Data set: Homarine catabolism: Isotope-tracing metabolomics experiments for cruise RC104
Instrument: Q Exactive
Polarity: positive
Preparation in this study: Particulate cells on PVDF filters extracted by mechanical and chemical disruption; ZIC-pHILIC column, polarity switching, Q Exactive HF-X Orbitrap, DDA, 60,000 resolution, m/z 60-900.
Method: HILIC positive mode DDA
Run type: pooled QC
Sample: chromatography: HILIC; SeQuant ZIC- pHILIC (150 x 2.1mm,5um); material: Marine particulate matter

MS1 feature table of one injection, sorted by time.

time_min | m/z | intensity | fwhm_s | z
17.78 | 187.108 | 1.1e4 | 142 | -
17.78 | 359.138 | 7.7e3 | 15 | -
17.80 | 299.981 | 9.4e3 | 11 | -
17.85 | 88.089 | 9.4e3 | 76 | -
17.85 | 153.050 | 9.4e3 | 72 | -
17.85 | 89.060 | 7.9e3 | 27 | -
17.88 | 497.918 | 1.1e4 | 98 | -
17.88 | 221.987 | 8.0e3 | 17 | -
17.90 | 154.044 | 4.3e4 | 729 | -
17.90 | 252.144 | 3.0e4 | 6 | -
17.90 | 141.006 | 2.7e4 | 6 | -
17.90 | 132.102 | 2.6e4 | 8 | -
17.90 | 260.001 | 2.5e4 | 11 | -
17.90 | 156.077 | 1.3e4 | 41 | -
17.90 | 104.107 | 1.1e4 | 16 | -
17.90 | 99.092 | 1.0e4 | 33 | -
17.92 | 212.986 | 2.5e4 | 246 | -
17.92 | 166.073 | 1.1e4 | 17 | -
17.92 | 196.975 | 9.1e3 | 21 | -
17.92 | 141.113 | 8.0e3 | 17 | -
17.92 | 74.033 | 7.9e3 | 10 | -
17.95 | 140.015 | 1.9e4 | 336 | -
17.95 | 304.936 | 1.1e4 | 145 | -
17.95 | 240.985 | 1.0e4 | 159 | -
17.95 | 112.051 | 9.1e3 | 27 | -
17.95 | 147.008 | 8.6e3 | 27 | -
17.95 | 209.052 | 7.7e3 | 8 | -
17.97 | 223.050 | 1.0e4 | 61 | -
17.97 | 324.216 | 7.8e3 | 72 | -
17.99 | 221.023 | 4.6e4 | 154 | -
17.99 | 237.001 | 1.4e4 | 27 | -
17.99 | 409.984 | 8.2e3 | 11 | -
18.01 | 170.068 | 1.5e4 | 23 | -
18.01 | 179.054 | 1.3e4 | 60 | -
18.01 | 91.055 | 1.3e4 | 41 | -
18.01 | 254.965 | 1.0e4 | 322 | -
18.01 | 125.047 | 8.5e3 | 31 | -
18.01 | 229.199 | 8.4e3 | 57 | -
18.01 | 140.017 | 8.3e3 | 58 | -
18.04 | 105.043 | 2.0e4 | 52 | -
18.04 | 181.163 | 8.6e3 | 18 | -
18.04 | 201.001 | 8.4e3 | 62 | -
18.04 | 259.008 | 7.9e3 | 13 | -
18.04 | 144.043 | 7.7e3 | 11 | -
18.06 | 213.098 | 2.8e4 | 410 | -
18.06 | 106.038 | 7.7e3 | 47 | -
18.13 | 157.979 | 2.5e4 | 211 | -
18.13 | 165.051 | 8.5e3 | 63 | -
18.16 | 142.048 | 1.5e4 | 14 | -
18.16 | 268.977 | 1.2e4 | 79 | -
18.16 | 117.102 | 9.1e3 | 58 | -
18.16 | 145.019 | 8.4e3 | 17 | -
18.16 | 142.004 | 8.2e3 | 31 | -
18.18 | 437.996 | 2.7e4 | 259 | -
18.18 | 117.139 | 8.1e3 | 64 | -
18.21 | 558.917 | 9.7e3 | 135 | -
18.23 | 242.995 | 9.4e3 | 35 | -
18.23 | 289.958 | 8.2e3 | 86 | -
18.23 | 96.053 | 7.9e3 | 21 | -
18.25 | 392.287 | 1.0e4 | 93 | -
18.25 | 123.015 | 9.6e3 | 14 | -
18.28 | 113.071 | 9.0e3 | 100 | -
18.30 | 520.354 | 8.3e3 | 38 | -
18.30 | 468.905 | 8.0e3 | 31 | -
18.32 | 138.102 | 9.0e3 | 58 | -
18.32 | 243.207 | 7.8e3 | 6 | -
18.35 | 142.048 | 1.5e4 | 14 | -
18.37 | 256.975 | 8.0e3 | 11 | -
18.40 | 194.084 | 5.3e4 | 145 | -
18.40 | 254.999 | 1.1e4 | 18 | -
18.40 | 301.952 | 8.9e3 | 51 | -
18.40 | 95.086 | 8.8e3 | 119 | -
18.40 | 300.965 | 8.4e3 | 20 | -
18.40 | 315.998 | 8.3e3 | 7 | -
18.40 | 112.051 | 8.1e3 | 34 | -
18.42 | 165.064 | 5.2e4 | 55 | -
18.42 | 344.955 | 8.7e3 | 28 | -
18.42 | 198.001 | 8.3e3 | 21 | -
18.42 | 83.018 | 8.0e3 | 101 | -
18.42 | 353.981 | 7.8e3 | 6 | -
18.44 | 315.003 | 9.9e3 | 67 | -
18.44 | 544.937 | 8.1e3 | 64 | -
18.47 | 178.122 | 9.1e3 | 25 | -
18.49 | 130.086 | 3.5e4 | 45 | -
18.49 | 123.055 | 1.1e4 | 105 | -
18.49 | 436.341 | 1.0e4 | 62 | -
18.49 | 173.128 | 9.9e3 | 33 | -
18.49 | 73.078 | 9.2e3 | 18 | -
18.49 | 125.047 | 8.6e3 | 28 | -
18.49 | 295.977 | 8.3e3 | 11 | -
18.49 | 525.893 | 8.2e3 | 9 | -
18.49 | 104.049 | 8.1e3 | 15 | -
18.51 | 197.972 | 1.2e4 | 10 | -
18.51 | 128.071 | 1.2e4 | 52 | -
18.54 | 225.984 | 1.1e4 | 152 | -
18.54 | 162.128 | 1.1e4 | 48 | -
18.54 | 247.165 | 1.1e4 | 38 | -
18.54 | 224.987 | 9.0e3 | 64 | -
18.54 | 73.040 | 8.5e3 | 69 | -
18.56 | 95.019 | 9.5e3 | 45 | -
18.56 | 180.997 | 9.4e3 | 18 | -
18.58 | 73.532 | 4.1e4 | 115 | -
18.58 | 84.081 | 3.8e4 | 33 | -
18.58 | 163.524 | 8.5e3 | 66 | -
18.58 | 88.089 | 8.3e3 | 53 | -
18.58 | 226.024 | 7.8e3 | 11 | -
18.61 | 142.048 | 1.3e4 | 13 | -
18.61 | 98.984 | 8.8e3 | 47 | -
18.61 | 137.056 | 8.2e3 | 14 | -
18.61 | 89.060 | 8.1e3 | 72 | -
18.63 | 147.113 | 5.8e4 | 31 | -
18.63 | 117.102 | 8.5e3 | 13 | -
18.63 | 81.521 | 8.1e3 | 13 | -
18.65 | 165.064 | 5.0e4 | 17 | -
18.68 | 134.096 | 8.0e3 | 11 | -
18.70 | 156.982 | 2.4e4 | 106 | -
18.70 | 243.206 | 1.0e4 | 24 | -
18.70 | 140.017 | 9.1e3 | 16 | -
18.70 | 123.066 | 9.0e3 | 25 | -
18.70 | 361.919 | 8.3e3 | 21 | -
18.70 | 309.953 | 7.8e3 | 40 | -
18.72 | 273.253 | 1.8e4 | 259 | -
18.72 | 384.402 | 1.3e4 | 25 | -
18.72 | 117.066 | 9.1e3 | 74 | -
18.72 | 103.087 | 8.6e3 | 67 | -
18.75 | 319.114 | 1.1e4 | 91 | -
18.75 | 99.988 | 1.1e4 | 176 | -
18.75 | 99.092 | 9.5e3 | 63 | -
18.75 | 158.154 | 8.8e3 | 46 | -
18.77 | 181.994 | 9.0e3 | 22 | -
18.80 | 123.065 | 9.7e3 | 163 | -
18.80 | 301.951 | 9.1e3 | 35 | -
18.82 | 194.084 | 5.6e4 | 286 | 1
18.82 | 269.974 | 9.4e3 | 198 | -
18.82 | 199.996 | 8.9e3 | 73 | -
18.84 | 343.295 | 1.2e4 | 236 | -
18.84 | 96.045 | 9.5e3 | 126 | -
18.87 | 240.985 | 1.1e4 | 94 | -
18.87 | 649.881 | 8.8e3 | 28 | -
18.89 | 165.064 | 3.9e4 | 24 | -
18.92 | 147.092 | 1.1e4 | 87 | -
18.92 | 144.031 | 8.9e3 | 39 | -
18.92 | 81.521 | 8.2e3 | 11 | -
18.94 | 142.048 | 1.5e4 | 16 | -
18.94 | 201.001 | 9.5e3 | 59 | -
18.96 | 324.216 | 8.1e3 | 42 | -
18.98 | 663.861 | 8.9e3 | 51 | -
18.98 | 174.124 | 8.3e3 | 14 | -
19.01 | 115.557 | 2.0e4 | 11 | -
19.01 | 165.051 | 9.0e3 | 62 | -
19.03 | 390.939 | 1.0e4 | 22 | -
19.05 | 123.015 | 8.7e3 | 45 | -
19.07 | 115.060 | 1.3e4 | 31 | -
19.07 | 229.199 | 8.2e3 | 9 | -
19.09 | 304.937 | 1.1e4 | 130 | -
19.09 | 197.972 | 9.4e3 | 149 | -
19.12 | 198.009 | 3.6e4 | 15 | -
19.14 | 180.997 | 8.7e3 | 44 | -
19.14 | 137.056 | 8.7e3 | 25 | -
19.17 | 198.001 | 9.2e3 | 13 | -
19.17 | 153.050 | 9.0e3 | 65 | -
19.17 | 172.116 | 8.1e3 | 46 | -
19.19 | 167.013 | 8.3e3 | 21 | -
19.21 | 165.064 | 4.4e4 | 13 | -
19.21 | 122.688 | 1.4e4 | 107 | -
19.21 | 498.914 | 1.3e4 | 49 | -
19.21 | 123.394 | 1.2e4 | 14 | -
19.21 | 253.952 | 8.8e3 | 24 | -
19.24 | 99.531 | 2.3e4 | 26 | -
19.24 | 280.998 | 8.2e3 | 54 | -
19.26 | 142.048 | 1.5e4 | 24 | -
19.26 | 434.929 | 1.1e4 | 162 | -
19.26 | 181.994 | 7.9e3 | 32 | -
19.28 | 109.076 | 8.3e3 | 24 | -
19.30 | 198.009 | 3.0e4 | 18 | -
19.30 | 238.951 | 9.0e3 | 22 | -
19.30 | 99.971 | 8.8e3 | 33 | -
19.30 | 196.975 | 7.8e3 | 54 | -
19.33 | 206.934 | 1.1e4 | 17 | -
19.33 | 543.941 | 8.7e3 | 24 | -
19.35 | 192.954 | 9.0e3 | 34 | -
19.35 | 259.008 | 8.4e3 | 7 | -
19.38 | 127.098 | 2.6e4 | 45 | -
19.38 | 129.114 | 1.2e4 | 39 | -
19.38 | 221.987 | 7.7e3 | 22 | -
19.40 | 165.064 | 3.8e4 | 8 | -
19.40 | 156.983 | 2.4e4 | 17 | -
19.40 | 144.043 | 9.5e3 | 78 | -
19.40 | 184.037 | 8.1e3 | 21 | -
19.42 | 238.115 | 1.1e4 | 32 | -
19.45 | 392.287 | 1.1e4 | 26 | -
19.45 | 274.274 | 8.1e3 | 40 | -
19.47 | 184.057 | 3.2e4 | 339 | -
19.47 | 142.048 | 1.8e4 | 13 | -
19.47 | 201.134 | 1.2e4 | 35 | -
19.47 | 358.201 | 1.1e4 | 63 | -
19.47 | 150.027 | 8.7e3 | 50 | -
19.49 | 112.087 | 1.1e4 | 69 | -
19.51 | 164.080 | 1.3e4 | 11 | -
19.51 | 158.154 | 9.6e3 | 42 | -
19.51 | 315.003 | 8.9e3 | 40 | -
19.51 | 199.169 | 8.8e3 | 38 | -
19.54 | 223.021 | 1.4e4 | 41 | -
19.54 | 229.950 | 1.4e4 | 91 | -
19.54 | 176.116 | 1.1e4 | 32 | -
19.54 | 125.047 | 9.9e3 | 28 | -
19.54 | 260.997 | 9.6e3 | 144 | -
19.54 | 241.010 | 8.4e3 | 46 | -
19.54 | 243.206 | 8.3e3 | 41 | -
19.54 | 117.139 | 8.0e3 | 12 | -
19.56 | 183.034 | 1.2e4 | 179 | -
19.56 | 145.019 | 1.1e4 | 57 | -
19.56 | 72.077 | 7.9e3 | 35 | -
19.56 | 112.051 | 7.8e3 | 50 | -
19.56 | 229.072 | 7.7e3 | 17 | -
19.58 | 165.064 | 4.8e4 | 7 | -
19.58 | 289.958 | 9.5e3 | 14 | -
19.58 | 145.028 | 8.8e3 | 70 | -
19.58 | 345.915 | 8.6e3 | 20 | -
19.58 | 525.893 | 8.4e3 | 87 | -
19.58 | 238.951 | 8.4e3 | 44 | -
19.58 | 226.180 | 8.3e3 | 40 | -
19.61 | 198.009 | 3.0e4 | 25 | -
19.61 | 130.097 | 2.0e4 | 42 | -
19.61 | 103.087 | 1.1e4 | 65 | -
19.61 | 256.975 | 9.6e3 | 39 | -
19.61 | 106.038 | 7.8e3 | 88 | -
19.65 | 195.974 | 5.3e4 | 423 | -
19.65 | 169.047 | 9.0e3 | 10 | -
19.65 | 520.354 | 8.7e3 | 39 | -
19.65 | 242.995 | 8.3e3 | 18 | -
19.67 | 165.064 | 4.6e4 | 8 | -
19.67 | 436.342 | 1.2e4 | 66 | -
19.67 | 89.060 | 8.4e3 | 48 | -
19.70 | 186.961 | 1.1e4 | 195 | -
19.70 | 503.911 | 1.0e4 | 36 | -
19.70 | 178.082 | 9.6e3 | 18 | -
19.70 | 221.987 | 7.9e3 | 17 | -
19.72 | 340.267 | 2.5e4 | 312 | -
19.72 | 268.977 | 1.0e4 | 126 | -
19.72 | 301.951 | 9.5e3 | 40 | -
19.72 | 73.078 | 8.6e3 | 13 | -
19.74 | 344.955 | 1.0e4 | 63 | -
19.74 | 223.050 | 8.9e3 | 31 | -
19.74 | 498.914 | 8.9e3 | 52 | -
19.74 | 434.929 | 8.9e3 | 48 | -
19.74 | 73.040 | 8.8e3 | 55 | -
19.74 | 283.954 | 8.1e3 | 38 | -
19.77 | 230.084 | 8.9e3 | 48 | -
19.79 | 123.049 | 3.1e4 | 49 | -
19.79 | 81.521 | 1.0e4 | 56 | -
19.82 | 140.004 | 3.9e4 | 294 | 1
19.82 | 214.070 | 1.6e4 | 20 | -
19.82 | 102.536 | 1.4e4 | 53 | -
19.82 | 512.895 | 1.3e4 | 17 | -
19.82 | 99.971 | 9.2e3 | 48 | -
19.84 | 123.032 | 3.5e4 | 40 | -
19.84 | 142.123 | 8.5e3 | 42 | -
19.84 | 74.093 | 8.2e3 | 32 | -
19.84 | 234.185 | 8.2e3 | 29 | -
19.86 | 72.085 | 8.3e3 | 48 | -
19.91 | 151.131 | 9.2e3 | 85 | -
19.91 | 229.199 | 8.5e3 | 46 | -
19.91 | 289.958 | 8.2e3 | 10 | -
19.93 | 165.064 | 4.9e4 | 52 | -
19.93 | 269.974 | 1.2e4 | 26 | -
19.96 | 524.896 | 1.0e4 | 232 | -
19.96 | 558.917 | 8.9e3 | 42 | -
19.96 | 191.957 | 8.1e3 | 17 | -
19.98 | 137.056 | 8.3e3 | 51 | -
19.98 | 214.902 | 8.0e3 | 24 | -
19.98 | 213.281 | 8.0e3 | 24 | -
19.98 | 241.022 | 8.0e3 | 13 | -
20.00 | 159.008 | 1.8e4 | 97 | -
20.00 | 142.048 | 1.7e4 | 34 | -
20.00 | 164.080 | 1.4e4 | 24 | -
20.00 | 544.937 | 9.5e3 | 21 | -
20.03 | 156.983 | 2.2e4 | 28 | -
20.03 | 122.970 | 8.2e3 | 38 | -
20.05 | 179.054 | 8.8e3 | 11 | -
20.05 | 117.066 | 8.4e3 | 84 | -
20.07 | 216.005 | 8.7e3 | 63 | -
20.10 | 234.185 | 9.8e3 | 17 | -
20.15 | 307.956 | 1.7e4 | 53 | -
20.15 | 142.048 | 1.6e4 | 10 | -
20.17 | 136.971 | 1.8e4 | 155 | -
20.17 | 101.035 | 1.1e4 | 161 | -
20.17 | 215.145 | 1.0e4 | 11 | -
20.17 | 324.216 | 8.1e3 | 39 | -
20.19 | 83.039 | 1.1e4 | 37 | -
20.19 | 178.122 | 8.7e3 | 51 | -
20.19 | 106.038 | 8.0e3 | 28 | -
20.22 | 142.048 | 1.9e4 | 13 | -
20.22 | 115.060 | 9.2e3 | 10 | -
20.22 | 88.022 | 8.7e3 | 26 | -
20.24 | 308.990 | 1.0e4 | 101 | -
20.29 | 123.394 | 1.2e4 | 19 | -
20.31 | 269.974 | 1.1e4 | 73 | -
20.31 | 132.102 | 8.9e3 | 63 | -
20.31 | 172.958 | 8.4e3 | 21 | -
20.33 | 237.954 | 8.3e3 | 43 | -
20.33 | 112.051 | 7.8e3 | 13 | -
20.36 | 158.154 | 9.0e3 | 12 | -
20.36 | 201.001 | 8.0e3 | 127 | -
20.38 | 642.887 | 1.0e4 | 17 | -
20.38 | 172.116 | 8.3e3 | 49 | -
20.43 | 289.000 | 9.9e3 | 23 | -
20.43 | 184.037 | 7.9e3 | 19 | -
20.45 | 234.185 | 9.4e3 | 50 | -
20.45 | 178.963 | 8.5e3 | 12 | -
20.45 | 162.128 | 8.2e3 | 56 | -
20.47 | 156.982 | 2.4e4 | 48 | -
20.49 | 303.959 | 1.4e4 | 19 | -
20.52 | 648.885 | 9.3e3 | 22 | -
20.52 | 125.047 | 9.1e3 | 55 | -
20.52 | 253.952 | 8.6e3 | 51 | -
20.52 | 161.999 | 8.3e3 | 9 | -
20.54 | 142.048 | 1.5e4 | 11 | -
20.54 | 95.019 | 1.0e4 | 49 | -
20.54 | 105.074 | 8.9e3 | 18 | -
20.54 | 409.984 | 7.7e3 | 11 | -
20.56 | 123.394 | 1.1e4 | 12 | -
20.56 | 354.977 | 8.8e3 | 17 | -
20.59 | 150.027 | 8.4e3 | 53 | -
20.61 | 88.089 | 9.0e3 | 19 | -
20.61 | 200.045 | 8.4e3 | 55 | -
20.61 | 124.097 | 7.9e3 | 15 | -
20.63 | 309.953 | 8.5e3 | 25 | -
20.66 | 119.040 | 6.8e4 | 152 | -
20.66 | 95.086 | 1.2e4 | 99 | -
20.68 | 167.043 | 1.0e4 | 113 | -
20.71 | 165.064 | 4.7e4 | 8 | -
20.71 | 142.048 | 1.4e4 | 10 | -
20.71 | 315.003 | 9.3e3 | 29 | -
20.71 | 259.008 | 8.5e3 | 11 | -
20.71 | 500.948 | 8.4e3 | 15 | -
20.73 | 439.994 | 1.4e4 | 15 | -
20.73 | 238.950 | 1.1e4 | 24 | -
20.73 | 199.169 | 8.5e3 | 40 | -
20.73 | 179.054 | 8.1e3 | 23 | -
20.75 | 238.988 | 3.3e4 | 465 | -
20.75 | 416.978 | 1.2e4 | 209 | -
20.75 | 525.893 | 9.5e3 | 49 | -
20.77 | 256.263 | 8.3e3 | 84 | -
20.79 | 90.526 | 2.3e4 | 96 | -
20.79 | 392.287 | 1.4e4 | 26 | -
20.79 | 97.040 | 1.4e4 | 32 | -
20.79 | 359.138 | 1.3e4 | 52 | -
20.79 | 147.092 | 1.3e4 | 158 | -
20.79 | 172.152 | 1.3e4 | 47 | -
20.79 | 142.123 | 1.1e4 | 25 | -
20.79 | 129.102 | 9.7e3 | 26 | -
20.79 | 327.943 | 8.8e3 | 24 | -
20.79 | 88.022 | 8.8e3 | 14 | -
20.79 | 172.116 | 8.4e3 | 19 | -
20.79 | 230.084 | 7.9e3 | 60 | -
20.79 | 226.180 | 7.9e3 | 58 | -
20.82 | 198.185 | 7.1e4 | 24 | 1
20.82 | 198.009 | 3.3e4 | 10 | -
20.82 | 127.073 | 2.8e4 | 181 | -
20.82 | 107.071 | 2.3e4 | 25 | -
20.82 | 199.180 | 2.0e4 | 25 | -
20.82 | 96.045 | 1.6e4 | 26 | -
20.82 | 186.185 | 1.4e4 | 18 | -
20.82 | 228.232 | 1.3e4 | 52 | -
20.82 | 166.073 | 1.3e4 | 46 | -
20.82 | 144.031 | 8.4e3 | 82 | -
20.82 | 208.191 | 7.7e3 | 20 | -
20.84 | 165.064 | 4.7e4 | 24 | -
20.84 | 334.089 | 2.6e4 | 31 | -
20.84 | 180.073 | 1.5e4 | 14 | -
20.84 | 647.883 | 1.2e4 | 53 | -
20.84 | 117.102 | 1.0e4 | 82 | -
20.84 | 317.078 | 9.4e3 | 20 | -
20.84 | 115.060 | 9.0e3 | 58 | -
20.84 | 100.051 | 7.7e3 | 10 | -
20.86 | 368.957 | 1.4e4 | 29 | -
20.86 | 346.949 | 1.2e4 | 67 | -
20.86 | 153.050 | 1.0e4 | 187 | -
20.86 | 187.126 | 9.4e3 | 53 | -
20.86 | 308.957 | 8.2e3 | 33 | -
20.91 | 254.999 | 9.6e3 | 114 | -
20.91 | 140.143 | 8.3e3 | 14 | -
20.94 | 73.532 | 3.4e4 | 51 | -
20.94 | 142.996 | 8.5e3 | 60 | -
20.96 | 198.009 | 3.6e4 | 15 | -
20.96 | 206.934 | 9.8e3 | 74 | -
20.98 | 142.048 | 1.9e4 | 21 | -
20.98 | 123.394 | 1.3e4 | 73 | -
20.98 | 179.064 | 1.1e4 | 68 | -
20.98 | 229.072 | 8.9e3 | 32 | -
20.98 | 345.915 | 7.9e3 | 21 | -
21.01 | 84.012 | 6.1e4 | 416 | -
21.01 | 520.354 | 1.1e4 | 63 | -
21.01 | 226.053 | 8.6e3 | 29 | -
21.03 | 232.113 | 9.6e3 | 29 | -
21.03 | 87.056 | 9.4e3 | 29 | -
21.05 | 215.145 | 1.0e4 | 10 | -
21.05 | 125.107 | 8.7e3 | 78 | -
21.05 | 98.985 | 8.3e3 | 17 | -
